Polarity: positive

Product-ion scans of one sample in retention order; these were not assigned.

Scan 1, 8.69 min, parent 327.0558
305.0622:999 105.0308:619 215.0242:307 139.0570:233 310.1103:210 179.0857:204 152.0593:199 229.9820:199 207.1126:193 134.1031:187 237.9995:176 248.0313:176 302.9943:176 272.1979:170 90.9023:165 133.0363:165 210.0752:165 229.0427:165

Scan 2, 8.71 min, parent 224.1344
165.0541:999 93.0726:317 224.1310:305 166.0604:238 121.0640:231 91.0524:229 103.0550:208 107.0472:183 120.0559:109 92.0612:96 105.0321:96 177.0736:67 121.0765:65 121.0883:65 94.0748:62 164.9560:59 95.0573:57 149.0391:55

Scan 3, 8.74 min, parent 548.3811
531.3401:999 533.3427:227 532.3445:155 338.1462:132 177.1104:113 275.1803:111 206.0235:68 319.9265:66 502.7635:66 365.3354:64 413.7192:64 505.8815:64 525.8519:64 101.9618:62 221.1174:62 251.9280:62 194.1008:60 196.1279:60

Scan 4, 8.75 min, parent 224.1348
165.0557:999 93.0709:727 121.0639:671 91.0536:321 119.0504:234 200.9725:93 195.9843:76 141.9473:72 163.0368:66 107.0506:64 108.0539:60 166.0905:60 201.0312:60 103.0529:59 112.0639:59 135.0532:59 153.9795:57 217.9284:57

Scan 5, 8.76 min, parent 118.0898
105.0380:999 113.9606:532 91.0541:339 115.9737:322

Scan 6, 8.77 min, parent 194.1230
135.0437:999 107.0480:417 96.1244:221 105.0716:179 133.0646:141 89.0394:126 152.9422:95 153.8275:70 105.0438:68 192.1373:65 133.1017:63 107.0633:61 88.9080:58 108.0492:58 176.0850:56 177.0919:56

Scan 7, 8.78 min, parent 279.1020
149.0241:999 176.9850:634 203.0052:434 153.9563:363 219.0522:301 167.0329:191 154.0778:180 201.0453:169 148.9913:163 194.9955:163 196.0037:160 162.9637:146 177.9885:135 237.0251:127 107.9488:124 219.0283:124 220.0615:124 223.9559:121

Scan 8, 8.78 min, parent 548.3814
531.3385:999 532.3410:258 133.0896:225 519.8035:172 452.7380:164 177.1225:151 359.8640:151 545.8727:151 235.0519:147 149.1082:143 107.0791:139 247.8722:139 339.2337:139 460.3131:139 292.9558:135 298.0530:135 315.1284:135 337.2179:135

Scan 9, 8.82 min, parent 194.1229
135.0446:999 107.0500:336 194.1264:274 105.0707:233 138.0675:85 147.0201:77 110.0779:74 125.0502:74 152.9762:74 130.0656:72 188.9213:72 95.0842:67 133.0628:67 135.0906:67 156.9877:67 75.0437:64 133.0752:64 149.9618:64

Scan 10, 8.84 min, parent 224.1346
165.0552:999 91.0536:942 121.0664:538 93.0688:532 77.0394:279 119.0482:259 95.0490:205 105.0487:182 135.0461:138 165.1236:128 120.0596:124 165.1484:104 163.1033:101 169.0629:101 210.9747:98 165.1626:94 79.0585:91 92.9099:91

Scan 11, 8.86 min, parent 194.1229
135.0462:999 107.0489:561 136.0480:231 134.0712:164 133.0663:144 165.0186:124 106.0740:102 105.0878:99 107.9505:96 123.0434:93 192.0694:93 146.0214:90 85.9438:87 104.0608:87 152.0669:82 150.0893:79 90.0447:76 133.0805:76

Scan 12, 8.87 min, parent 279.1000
149.0247:999 219.0586:584 176.9864:579 194.9963:393 203.0032:235 201.0513:195 121.0287:192 153.9537:192 173.0491:189 171.0351:182 179.0018:164 220.0624:152 135.9513:149 177.9915:145 219.0952:124 118.9818:118 112.0363:111 118.9451:111

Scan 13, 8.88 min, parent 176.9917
137.0413:999 125.0039:712 165.0249:333 118.0668:314 150.9758:305 92.0604:287 138.0351:213 165.9839:194 119.0603:176 128.9211:148 171.9453:83 173.8798:83 70.9981:55

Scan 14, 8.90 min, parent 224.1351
165.0546:999 91.0543:535 93.0685:366 121.0637:268 93.0765:144 119.0503:103 135.0435:96 103.0553:95 77.0402:81 89.0380:67 121.0748:65 166.0845:63 107.0490:60 77.0477:58 169.0789:58 188.8751:58 120.0562:54 166.0569:54

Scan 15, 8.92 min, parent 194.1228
135.0440:999 107.0497:241 105.0697:239 150.0903:192 136.0741:181 133.0681:169 90.0439:107 82.0664:101 153.9567:76 149.1064:66 182.0954:66 149.0858:62 77.0376:60 154.0935:60 192.0779:56 80.0566:54 138.0639:54 167.0111:54

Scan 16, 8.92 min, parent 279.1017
219.0578:999 149.0229:808 176.9857:612 153.9569:252 178.9996:250 136.9528:212 219.0778:209 167.0325:204 220.0600:201 135.9464:173 150.0281:173 200.9931:145 199.9994:143 133.9931:138 171.0312:135 179.1389:132 203.0067:125 154.9548:115

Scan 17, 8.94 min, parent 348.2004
202.1232:999 203.1317:846 146.0584:675 118.0645:657 266.9088:419 132.0807:382 174.1237:364 109.0627:306 219.1675:301 103.0552:243 119.0745:239 160.0815:234 202.1083:207 282.8877:203 314.0409:185 252.9836:166 204.9899:162 264.9578:162

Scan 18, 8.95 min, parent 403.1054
385.0919:999 385.0782:726 296.0748:329 104.1108:210 345.0811:207 345.0988:200 179.0448:194 219.1173:169 226.8940:166 206.0608:163 295.0791:160 155.0508:150 295.0925:147 386.1041:135 285.1003:132 179.0939:125 156.0264:119 133.0610:113

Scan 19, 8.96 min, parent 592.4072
575.3596:999 133.0899:532 590.3218:388 575.2862:361 386.2637:256 428.1789:237 460.1686:230 173.1317:223 459.3480:223 87.0443:217 140.0731:217 201.1245:217 202.0939:217 261.1294:217 240.1772:210 278.1323:210 371.0633:204 433.1028:204

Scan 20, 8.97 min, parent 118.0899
118.0869:999 105.0375:74 110.9856:66 113.9647:51 115.0655:41 114.9325:36

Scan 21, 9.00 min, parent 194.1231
135.0446:999 107.0506:400 133.0649:302 105.0689:249 123.9650:154 125.0005:104 189.0055:104 107.0633:95 84.9364:92 116.9550:86 153.0141:83 180.9795:83 133.1017:80 89.0365:77 95.0498:77 186.9633:77 149.0223:74 165.0445:74

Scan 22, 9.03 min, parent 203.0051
102.9697:999 131.9730:261 184.9905:222 171.0252:215 177.9526:215 183.0655:215 132.9975:209 165.9485:209 159.9980:196 159.9651:189 123.1199:183 132.9886:176 168.9774:176 187.9652:176 129.9539:163 149.9937:163 84.9589:157 162.9704:150

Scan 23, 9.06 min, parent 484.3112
110.0731:999 129.0671:849 267.1276:716 263.1047:666 418.2558:666 202.1592:600 270.0101:600 303.8530:600 352.1464:600 199.1041:583 212.8846:583 353.2417:583 316.9654:567 330.9170:567 393.4149:567 116.0826:550 156.0742:550 314.9491:550

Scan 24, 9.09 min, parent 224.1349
165.0549:999 91.0541:269 121.0639:148 93.0649:119 93.0715:107 90.0506:89 166.0577:73 103.0762:48 166.0668:48 164.0176:42 121.0799:41 167.0606:41

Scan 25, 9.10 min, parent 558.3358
514.3290:999 183.0829:394 201.0945:255 143.0300:220 202.1014:220 496.3427:205 496.3302:200 496.3358:200 558.3295:187 202.0913:165 496.3208:165 515.3300:130 497.3105:117 118.0876:112 496.3138:110 516.3192:95 398.9788:92 425.2033:90

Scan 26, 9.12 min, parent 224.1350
165.0541:999 93.0703:799 91.0554:547 121.0655:364 165.0686:259 119.0482:253 79.0557:136 92.0599:125 103.0529:97 78.0471:81 121.0775:77 136.0585:68 120.0697:64 132.9604:62 118.0402:61 151.0285:59 80.0621:57 122.0436:57

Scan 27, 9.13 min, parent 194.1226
135.0435:999 133.0645:556 105.0696:311 107.0482:291 134.0702:254 118.0391:224 178.0793:146 176.0715:139 137.0495:129 190.9636:112 118.0602:105 183.0199:105 164.9836:102 107.0633:98 81.0306:95 136.0424:95 138.0657:91 139.0640:91

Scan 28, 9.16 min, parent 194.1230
135.0442:999 194.1198:322 105.0715:226 107.0633:207 176.0715:175 107.0495:170 133.0639:163 136.0763:96 135.0995:84 151.0567:79 192.1331:74 136.0513:72 131.9984:67 92.9025:65 90.9008:60 108.0539:60 103.0560:58 186.9968:58

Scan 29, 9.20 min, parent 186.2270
148.9585:999 84.9596:884 118.9660:643 116.9720:574 144.0874:390 134.9643:379 117.9604:356 153.1107:333 117.0544:321 113.9598:310 122.9738:298 137.0656:298 141.0586:287 177.9833:287 115.9737:253 174.0595:253 150.9834:241 135.0603:149

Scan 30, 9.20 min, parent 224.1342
165.0544:999 93.0701:799 91.0532:700 121.0648:432 166.0598:214 119.0507:122 94.0783:108 92.0605:70 166.9557:68 162.0162:66 90.0461:64 177.0206:64 184.9560:64 103.0529:60 138.0603:60 147.9813:58 178.1263:58 179.1103:58

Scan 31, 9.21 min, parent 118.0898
118.0865:999 113.9630:43 105.0250:18

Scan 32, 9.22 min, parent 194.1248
135.0428:999 107.0505:631 133.0623:331 133.0752:213 105.0821:168 79.0541:157 136.0460:157 105.0748:149 103.0529:126 174.0979:112 127.0714:104 108.0524:87 138.0657:87 168.0593:87 178.0241:84 164.9816:81 102.0468:76 125.0057:73

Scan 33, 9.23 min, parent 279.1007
149.0238:999 176.9852:663 219.0556:474 136.9554:288 184.0859:282 202.1064:279 150.0238:261 220.0572:240 202.0941:237 194.9925:213 100.0747:201 160.9647:189 246.0898:177 203.0024:150 201.0478:129 153.9563:126 154.9650:114 180.0581:114

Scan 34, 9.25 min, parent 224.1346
93.0690:999 91.0533:805 165.0538:720 121.0654:636 79.0549:149 119.0506:146 169.1028:115 88.0369:113 95.0547:104 162.1000:104 166.0524:104 125.0023:98 94.0852:96 169.9638:93 114.8636:90 118.0369:87 120.0613:87 163.0173:84

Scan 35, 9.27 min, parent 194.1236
135.0433:999 133.0653:259 136.0470:232 192.1339:210 107.0488:180 105.0684:147 103.0550:101 89.0351:81 108.0539:74 152.0499:72 152.9819:70 178.0772:68 149.9600:63 123.9689:61 167.0487:61 95.0618:52 119.9523:52 187.0136:52

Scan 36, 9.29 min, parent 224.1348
165.0532:999 93.0704:762 121.0646:527 91.0538:404 92.0590:324 119.0501:244 91.0607:222 163.0401:191 79.0523:176 165.0766:163 103.0638:154 177.9575:148 123.0662:136 163.0759:117 95.0498:111 197.1089:108 122.0707:99 163.0525:96

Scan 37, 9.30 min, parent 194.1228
135.0446:999 107.0487:582 105.0691:323 194.1193:290 138.0688:197 108.0505:189 133.0654:162 136.0453:110 89.9038:77 166.0135:70 107.0728:68 106.9904:66 132.0934:64 168.9455:64 169.0729:64 192.1267:64 89.0365:62 106.0961:62

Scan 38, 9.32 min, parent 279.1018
149.0239:999 176.9827:753 219.0583:516 176.9946:246 236.0297:231 153.9562:228 220.0566:201 194.9905:192 236.0268:183 201.0439:181 171.0338:176 132.9956:172 153.9679:161 121.0286:149 202.1012:138 201.0535:133 151.1171:122 143.0276:120

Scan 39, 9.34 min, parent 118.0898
118.0876:999 106.9413:118 91.0527:92 102.0468:92 96.9170:42

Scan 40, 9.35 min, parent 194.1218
135.0441:999 107.0489:434 133.0663:247 136.0601:205 136.0498:191 135.0566:161 136.0564:141 138.0747:92 129.9923:83 123.9792:81 91.0564:78 104.0468:78 188.9634:74 147.9888:72 176.0768:69 90.0418:62 158.9734:62 79.0530:60

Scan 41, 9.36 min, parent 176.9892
137.0398:999 91.0551:789 125.0032:598 125.0164:248 149.9881:242 110.9276:229 117.0693:204 150.9871:197 138.0369:191 133.0240:185 142.0640:172 157.1009:172 92.9129:165 120.0395:153 151.9423:146 129.9818:140 78.9469:134 160.1065:127

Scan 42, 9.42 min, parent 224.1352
165.0549:999 224.1314:802 93.0700:786 91.0550:639 121.0648:579 103.0526:125 119.0496:118 91.0454:112 96.9396:103 137.0450:101 166.0510:83 180.0786:81 151.0210:79 85.0253:77 165.0799:77 129.9923:72 177.9588:72 207.1236:70

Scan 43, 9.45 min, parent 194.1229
135.0457:999 107.0487:423 135.0657:145 134.0695:117 89.0394:98 165.0092:98 90.0418:87 123.9638:87 138.0675:85 81.0458:79 104.0593:76 133.0681:68 192.1416:68 79.0530:65 105.0705:65 120.9587:65 147.9590:65 178.0915:65

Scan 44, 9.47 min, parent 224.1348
165.0547:999 91.0534:923 121.0631:600 93.0705:549 119.0466:190 93.0793:188 121.0833:125 133.9783:119 148.1136:116 122.0738:103 159.0912:81 165.9558:81 120.0562:76 144.9726:76 177.9731:76 131.1152:74 163.0329:74 77.0407:72

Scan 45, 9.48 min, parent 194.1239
135.0444:999 107.0481:948 133.0637:421 135.0664:198 192.1363:195 79.0544:182 105.0705:172 123.0469:115 133.0734:102 113.0269:93 105.0470:86 95.0439:83 105.1144:83 108.0508:83 134.0730:83 136.0638:83 169.9538:83 171.0252:80

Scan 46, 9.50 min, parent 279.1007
149.0220:999 219.0559:734 176.9808:669 219.0659:595 153.9574:455 136.9529:446 149.0325:395 173.0605:386 121.0262:372 148.9888:307 150.0248:307 118.0900:297 118.9410:274 99.0891:270 171.0408:260 177.9796:260 194.9903:237 100.9680:228

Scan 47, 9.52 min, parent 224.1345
165.0546:999 93.0721:683 91.0549:386 121.0655:225 119.0468:113 165.0765:84 115.0553:83 95.0448:81 138.0513:69 135.9870:67 122.0809:64 92.0678:57 107.0316:57 222.1019:57 174.0413:51 177.1143:51 145.0666:49 166.0619:49

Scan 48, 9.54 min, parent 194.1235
135.0438:999 107.0490:490 133.0655:250 105.0741:160 95.0507:101 106.0677:71 176.0708:64 137.0602:57 90.0505:50 120.9519:50 125.0108:50 136.0460:50 140.9514:50 121.0226:49 148.9868:49 77.0367:45 79.0530:45 103.0545:45

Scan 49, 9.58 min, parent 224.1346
165.0552:999 93.0692:853 91.0540:509 121.0639:505 165.0714:294 91.0632:171 119.0492:146 94.0725:125 166.0631:125 81.0348:119 95.0486:113 103.0511:111 203.9432:92 207.0509:83 91.0746:67 156.9820:67 167.0388:67 136.9509:65

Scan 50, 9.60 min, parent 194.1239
107.0499:999 135.0443:704 194.1211:573 135.0534:314 133.0622:285 105.0703:266 122.0347:163 107.0633:138 137.0226:112 80.0497:106 136.0477:106 177.1632:106 128.9211:99 179.0223:99 117.9372:96 120.0562:93 106.9936:90 108.9517:90

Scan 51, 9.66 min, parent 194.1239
135.0442:999 107.0500:242 105.0714:182 192.1389:155 117.0693:72 107.0649:70 91.0512:68 108.0541:68 169.9578:66 156.9820:62 136.0477:59 158.2042:59 149.9544:57 180.1300:55 125.0023:53 105.9605:51 106.0693:49 194.1201:49

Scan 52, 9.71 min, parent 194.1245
135.0448:999 107.0479:293 105.0694:109 134.9718:106 122.0370:87 136.0516:86 133.0673:80 89.0403:74 103.0568:67 192.1402:61 178.1896:58 134.0650:57 152.0405:54 176.0809:52 130.9908:49 165.0249:47 79.0557:46 137.0531:46

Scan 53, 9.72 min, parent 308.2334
290.2126:999 122.0741:854 84.9589:729 147.0628:729 136.0853:708 173.9969:687 194.9677:687 222.9833:687 165.9919:666 194.9293:666 222.9559:666 91.0542:645 196.9392:645 261.8845:645 122.0623:625 178.9772:625 254.8889:625 137.0818:604

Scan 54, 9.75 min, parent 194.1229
135.0434:999 107.0482:379 133.0672:303 171.0247:183 89.0402:168 192.1320:145 109.0572:111 78.0396:104 127.9392:95 96.9412:89 125.0023:85 156.0837:85 136.9581:82 119.9573:76 122.0606:76 136.0495:76 134.0659:73 105.0689:70

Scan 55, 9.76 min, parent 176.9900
137.0388:999 91.0554:754 149.9825:263 152.9838:263 131.1134:245 170.9832:237 132.9922:210 158.0829:210 115.9787:193 137.0620:175 140.1456:175 125.0040:149 112.9098:123 139.1109:96 139.9934:79

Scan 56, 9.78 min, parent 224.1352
93.0691:999 165.0543:901 224.1313:855 121.0642:744 91.0542:440 103.0536:233 94.0746:135 92.0603:133 116.9710:109 122.0695:100 164.9502:87 122.0842:82 151.0963:80 167.0230:75 117.0726:73 119.0470:73 165.0898:73 167.9958:71

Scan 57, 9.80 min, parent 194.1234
135.0448:999 194.1223:591 107.0469:474 107.0563:173 192.1441:160 133.0641:148 136.0465:135 137.1319:116 118.0403:110 105.0438:91 180.9137:91 143.9808:88 82.0744:85 124.1258:79 171.0252:79 90.0447:75 109.0700:75 110.0763:75

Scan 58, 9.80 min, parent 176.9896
137.0441:999 122.0420:336 125.0228:319 125.0023:267 149.9825:233 101.9587:224 100.9672:207 171.0632:207 171.0192:198 151.9404:190

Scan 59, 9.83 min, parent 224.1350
165.0548:999 121.0661:699 93.0706:591 91.0542:287 165.0672:285 91.0623:161 119.0522:119 93.0934:93 122.0649:83 178.9526:77 98.9775:73 202.9174:71 119.0637:69 179.9821:67 159.9651:65 130.9557:61 205.1258:61 102.0592:59

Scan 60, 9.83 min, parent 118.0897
113.9614:999 96.0104:508 72.9383:406 103.8642:102

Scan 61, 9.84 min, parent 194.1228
135.0450:999 107.0495:255 105.0760:93 133.0564:87 108.0515:85 133.0683:82 136.0460:82 177.0858:65 167.0883:59 128.9228:54 106.9081:52 165.0347:52 106.0740:51 136.0567:44 188.9782:44 125.0228:41 173.0048:41

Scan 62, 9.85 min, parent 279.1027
176.9850:999 219.0577:706 149.0234:599 149.0115:318 153.9538:277 135.9418:271 201.0480:258 177.9802:255 136.9514:246 236.0362:243 206.0246:208 148.9868:195 220.0329:170 201.0645:164 173.0532:161 194.9955:161 129.0724:158 205.0983:151

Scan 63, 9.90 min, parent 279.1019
149.0239:999 176.9848:485 202.9942:209 167.0341:207 219.0627:167 135.9454:164 191.0224:158 197.0137:146 132.9937:142 220.0597:142 118.9432:116 136.9538:116 150.9815:116 148.9909:110 179.0027:108 133.0310:101 173.0537:89 219.0783:81

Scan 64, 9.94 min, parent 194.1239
135.0432:999 107.0497:497 105.0671:373 136.0471:258 134.0712:167 133.0663:134 107.0593:127 192.1454:127 192.1319:115 108.0508:84 106.0772:81 90.0519:69 89.0423:67 90.9067:62 153.0539:62 105.0815:57 132.0951:57 107.9617:53

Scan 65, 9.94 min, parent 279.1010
149.0228:999 219.0569:583 178.9985:476 136.9510:272 158.9740:237 153.9530:212 196.0004:174 201.0399:174 202.9998:169 165.9957:166 153.9635:163 149.0441:161 121.0260:152 176.9832:150 237.0312:142 150.9795:136 194.9926:128 201.0496:128

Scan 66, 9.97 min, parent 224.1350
165.0533:999 91.0541:633 121.0671:491 93.0701:329 165.0686:136 94.0702:121 166.0609:116 119.0499:107 166.0487:92 93.0812:77 141.9564:77 171.0112:77 135.0355:75 95.0499:72 149.0279:66 102.0438:64 141.9436:64 163.9549:64

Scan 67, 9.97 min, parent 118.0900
118.0871:999 114.0431:181 92.9985:84 108.0396:77 114.9670:64 114.9801:59 92.0619:56 113.9630:46 115.1000:46

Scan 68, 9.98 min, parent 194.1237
135.0438:999 107.0483:338 194.1202:320 105.0722:239 107.0591:144 136.0460:134 192.1352:110 103.0569:105 154.0137:94 153.9757:87 175.0870:87 133.0646:84 133.0840:81 165.0308:81 91.0483:79 81.0348:68 125.9626:68 134.0766:68

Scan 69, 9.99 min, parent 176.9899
137.0401:999 117.0726:163 91.0542:158 169.0052:153 148.0260:143 150.9834:143 151.0492:129 87.0629:119 114.9818:119 118.9785:114 137.0065:114 140.0351:114 125.0040:94 148.1192:89 137.1319:74 145.9104:69 98.0840:64 125.0125:59

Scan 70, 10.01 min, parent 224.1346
165.0538:999 93.0706:475 121.0655:287 163.0375:177 119.0487:144 91.0552:135 94.0747:100 166.0563:97 163.1078:93 121.0521:77 155.9843:73 206.1202:64 163.0760:62 91.0673:60 93.0915:60 121.0833:58 170.9732:57 122.0707:55

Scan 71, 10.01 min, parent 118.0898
118.0875:999 105.0376:113 89.0437:106 105.9369:75

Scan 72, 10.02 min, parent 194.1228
135.0455:999 107.0494:391 194.1200:271 133.0640:233 105.0720:196 192.1341:130 89.0389:90 95.0469:78 77.0394:65 93.0693:63 89.0481:61 109.9591:61 79.0517:55 107.0633:55 151.0191:55 166.9795:55 125.0057:53 131.9474:53

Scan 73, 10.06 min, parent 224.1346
165.0551:999 121.0659:764 93.0710:609 91.0570:301 167.0628:185 92.0580:181 166.0560:173 165.0754:156 132.9620:108 122.0696:104 121.0925:91 189.0371:83 79.0565:75 103.0483:69 103.0576:69 77.0542:67 222.1041:67 77.0367:65

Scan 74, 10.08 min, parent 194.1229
135.0453:999 107.0503:711 192.1381:271 105.0760:236 107.0610:220 123.9617:166 133.0663:131 108.0549:115 136.0455:105 133.0752:96 89.0351:80 106.0819:77 133.0310:75 122.0369:72 136.0763:72 79.0571:70 151.9763:68 176.0362:68
